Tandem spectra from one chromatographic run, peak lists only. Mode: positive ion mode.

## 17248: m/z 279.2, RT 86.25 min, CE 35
94.9/103
108.9/117
120.9/133
122.9/79
133.2/51
137.1/140
139.2/59
151.0/82
159.1/76
161.3/50
163.0/52
165.1/183
166.7/50
169.0/81
173.1/99
177.1/128
181.0/202
182.9/48
187.1/80
191.2/153
195.0/153
197.2/79
205.0/233
209.1/348
219.1/112
223.2/301
243.2/624
261.2/1000

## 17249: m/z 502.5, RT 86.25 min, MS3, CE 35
443.3/1000

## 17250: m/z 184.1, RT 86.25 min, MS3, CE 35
60.0/69
70.8/52
86.0/1000
104.0/48
125.0/653
165.8/92
166.4/32

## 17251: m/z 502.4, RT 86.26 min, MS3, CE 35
163.0/28
175.2/21
263.4/20
443.3/1000
444.4/260

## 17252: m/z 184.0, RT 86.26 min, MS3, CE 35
60.1/109
71.0/63
86.0/1000
104.0/40
124.9/436
166.1/164
184.0/72

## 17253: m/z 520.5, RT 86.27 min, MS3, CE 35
184.1/1000
240.2/55
502.5/739

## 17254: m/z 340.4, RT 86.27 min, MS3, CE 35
105.0/41
107.1/41
108.0/53
109.0/119
110.1/45
121.2/168
122.1/244
123.9/92
135.2/138
136.0/144
137.0/87
138.1/81
149.1/65
150.2/144
151.1/73
152.1/88
163.1/110
164.1/96
166.5/83
177.1/53
178.2/83
182.0/65
203.3/64
247.4/113
248.3/832
265.5/157
266.3/1000
304.4/91

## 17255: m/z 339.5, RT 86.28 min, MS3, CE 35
106.8/266
109.1/188
113.6/147
121.2/350
124.9/143
135.2/424
136.2/1000
145.1/472
149.1/417
153.0/729
163.1/477
165.1/246
167.1/170
177.1/503
205.2/398
224.4/360
247.5/299
248.5/88
265.4/689
266.4/157

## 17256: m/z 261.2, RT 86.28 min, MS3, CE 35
64.5/45
145.1/31
149.2/111
150.8/45
159.0/61
163.2/43
172.8/40
176.7/151
203.3/53
233.2/62
243.3/1000

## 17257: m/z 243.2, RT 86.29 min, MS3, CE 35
68.6/92
145.0/503
147.3/229
173.1/1000
187.0/469
201.2/709
215.2/338

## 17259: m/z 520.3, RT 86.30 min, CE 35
184.0/832
185.1/78
502.4/1000
503.4/573

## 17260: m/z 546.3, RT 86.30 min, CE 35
269.2/75
287.2/149
361.4/229
374.3/21
441.3/305
459.3/21
527.7/333
528.4/1000

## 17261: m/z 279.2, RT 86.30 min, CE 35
95.0/62
97.1/50
109.0/104
123.0/147
135.0/49
137.1/257
146.9/42
149.0/107
151.0/271
161.1/142
163.1/73
165.1/175
173.1/103
177.2/144
179.2/148
181.1/76
187.1/108
191.2/117
195.1/227
197.0/65
201.2/55
205.0/98
209.2/301
219.2/135
223.2/385
237.3/103
243.3/699
261.3/1000

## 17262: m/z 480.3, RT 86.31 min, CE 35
339.3/155
340.3/1000
463.3/80

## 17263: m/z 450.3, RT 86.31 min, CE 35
278.3/42
296.4/273
432.3/1000

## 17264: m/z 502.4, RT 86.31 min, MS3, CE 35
163.0/28
180.8/23
443.3/1000
444.3/205

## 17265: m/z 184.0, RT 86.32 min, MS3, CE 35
60.0/83
86.0/1000
125.0/389
165.9/108

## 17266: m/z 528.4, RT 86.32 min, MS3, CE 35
175.0/33
185.2/51
203.2/65
241.9/53
245.2/40
259.1/32
266.1/37
269.2/268
285.0/25
287.3/198
317.0/35
359.3/38
371.1/151
374.2/41
441.3/1000
455.6/62
507.0/69
510.4/71

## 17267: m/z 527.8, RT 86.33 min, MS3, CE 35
154.7/41
181.1/26
189.4/80
205.2/24
210.2/20
269.3/241
287.3/379
340.0/87
354.6/93
357.0/25
359.2/60
361.6/69
371.3/33
374.7/45
385.3/72
421.6/71
441.3/1000
468.3/30
482.6/192
484.5/37
500.4/184

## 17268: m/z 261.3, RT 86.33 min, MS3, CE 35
109.1/26
113.1/24
123.0/25
134.9/27
138.5/51
147.1/23
153.1/41
161.0/45
165.2/67
173.4/74
175.1/39
177.1/36
187.0/86
201.3/162
205.3/108
233.3/116
243.2/1000

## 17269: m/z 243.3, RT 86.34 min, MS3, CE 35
81.1/21
95.1/86
107.1/64
108.9/32
121.1/239
131.1/175
144.7/322
147.2/173
159.1/228
161.2/254
173.1/1000
187.1/409
187.7/23
201.1/641
215.1/174

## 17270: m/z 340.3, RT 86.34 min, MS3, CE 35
99.8/150
107.1/106
109.1/198
110.1/80
111.0/133
112.0/59
121.1/329
121.8/103
123.1/49
135.1/270
136.1/108
140.0/120
149.0/282
150.1/258
152.2/280
163.9/84
165.5/73
166.1/131
167.0/111
177.5/46
180.3/52
191.0/193
192.1/87
196.5/82
209.7/104
248.3/521
265.3/389
266.2/1000

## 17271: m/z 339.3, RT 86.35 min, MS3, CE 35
105.1/284
120.8/383
135.0/1000
149.4/299
151.0/406
265.3/486

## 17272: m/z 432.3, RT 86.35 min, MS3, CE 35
278.3/1000

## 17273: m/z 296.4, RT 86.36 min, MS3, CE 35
95.2/97
98.1/140
109.0/1000
214.3/588
240.2/167
255.4/407
278.6/345

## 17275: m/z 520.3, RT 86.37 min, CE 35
184.0/670
185.1/34
502.4/1000
503.4/338

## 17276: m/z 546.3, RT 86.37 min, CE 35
242.1/43
259.3/34
269.2/73
287.2/121
361.3/231
441.4/428
459.5/22
527.6/359
528.2/1000
529.0/23

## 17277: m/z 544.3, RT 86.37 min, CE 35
184.1/161
484.3/85
485.5/46
526.4/1000

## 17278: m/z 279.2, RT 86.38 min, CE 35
95.0/89
109.0/141
123.1/123
137.1/217
146.9/49
150.9/119
155.1/48
158.9/45
161.2/71
163.0/104
165.1/149
167.2/58
173.1/79
177.0/154
179.1/186
181.1/125
183.0/59
187.2/47
191.1/118
195.1/297
205.0/142
209.1/325
219.3/99
223.2/284
233.3/46
237.2/80
243.3/640
261.1/1000

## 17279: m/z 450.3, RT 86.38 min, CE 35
278.3/33
296.3/250
432.3/1000

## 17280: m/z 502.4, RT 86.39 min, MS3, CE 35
162.9/68
307.3/21
443.3/1000
444.2/208

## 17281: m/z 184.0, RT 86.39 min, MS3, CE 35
59.9/36
70.9/22
86.0/1000
104.2/32
124.9/549
166.3/44

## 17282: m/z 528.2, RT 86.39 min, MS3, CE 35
160.3/21
173.1/31
181.0/63
189.2/32
199.3/29
201.2/32
203.2/49
219.0/21
269.3/245
287.2/336
311.6/30
340.2/41
374.2/63
441.3/1000
500.5/99
509.7/29

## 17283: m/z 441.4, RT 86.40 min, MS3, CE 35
155.0/70
189.1/180
199.1/58
213.1/102
241.2/82
259.1/97
268.7/47
269.6/184
287.2/1000
357.1/87
385.5/61

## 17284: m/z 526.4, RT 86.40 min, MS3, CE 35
181.0/1000
199.3/84
235.3/26
269.3/133
271.5/128
388.3/199
467.2/384

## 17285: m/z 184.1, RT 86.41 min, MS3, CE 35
56.1/114
60.3/60
71.0/32
86.0/1000
124.9/103
135.5/36

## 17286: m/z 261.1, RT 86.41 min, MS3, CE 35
80.8/48
117.0/43
135.2/92
145.2/26
147.2/47
161.0/99
162.9/138
172.8/47
177.0/30
186.9/88
203.2/34
217.2/37
243.3/1000

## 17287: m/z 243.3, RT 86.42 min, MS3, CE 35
117.2/92
120.7/27
123.1/149
131.0/113
132.9/297
135.2/26
145.2/149
147.0/103
157.1/59
159.0/233
161.1/129
172.9/1000
187.1/522
201.1/148
205.4/46
215.2/229

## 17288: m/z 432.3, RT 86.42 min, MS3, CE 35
278.3/1000

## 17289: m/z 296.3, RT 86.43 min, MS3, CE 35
109.3/175
200.3/213
214.0/1000
240.2/85
278.7/439

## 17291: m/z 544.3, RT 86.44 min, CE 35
184.1/110
484.5/41
526.4/1000

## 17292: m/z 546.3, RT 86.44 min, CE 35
183.9/82
269.4/62
287.3/188
361.4/190
430.7/21
441.3/163
459.1/29
504.4/24
527.6/647
528.3/1000

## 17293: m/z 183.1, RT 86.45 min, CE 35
128.9/95
146.9/468
165.0/1000

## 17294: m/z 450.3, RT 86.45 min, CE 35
278.4/43
296.4/291
432.3/1000

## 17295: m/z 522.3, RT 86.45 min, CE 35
184.0/614
185.0/198
186.0/58
263.2/28
337.4/123
417.1/62
503.5/973
504.3/1000

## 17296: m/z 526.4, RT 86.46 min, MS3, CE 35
175.0/290
181.1/1000
184.2/150
189.8/35
213.2/84
269.4/233
465.9/93
467.3/167

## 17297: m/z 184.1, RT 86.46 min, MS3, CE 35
60.0/119
85.9/1000
124.7/51
165.9/81

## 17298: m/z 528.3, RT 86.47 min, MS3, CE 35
175.2/34
197.3/76
199.3/174
203.4/31
269.1/426
269.8/35
270.4/68
276.1/32
287.4/248
361.5/78
366.1/39
371.4/79
374.5/68
431.0/37
441.3/1000
500.5/115

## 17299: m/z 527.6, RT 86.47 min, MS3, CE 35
171.3/260
180.9/166
181.8/179
185.1/563
232.1/122
236.1/122
367.3/1000
454.3/111
468.3/255
500.3/550

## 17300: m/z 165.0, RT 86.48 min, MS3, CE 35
68.9/25
83.6/38
128.9/353
146.9/1000

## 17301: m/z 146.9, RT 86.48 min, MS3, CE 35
68.9/1000
82.9/126
108.4/42
110.9/97
128.9/694

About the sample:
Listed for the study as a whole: food metagenome, blank sample
MS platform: LTQ-FT (Thermo Fisher Scientific)
Sample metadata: food: Pork hum; organism: food metagenome
Title: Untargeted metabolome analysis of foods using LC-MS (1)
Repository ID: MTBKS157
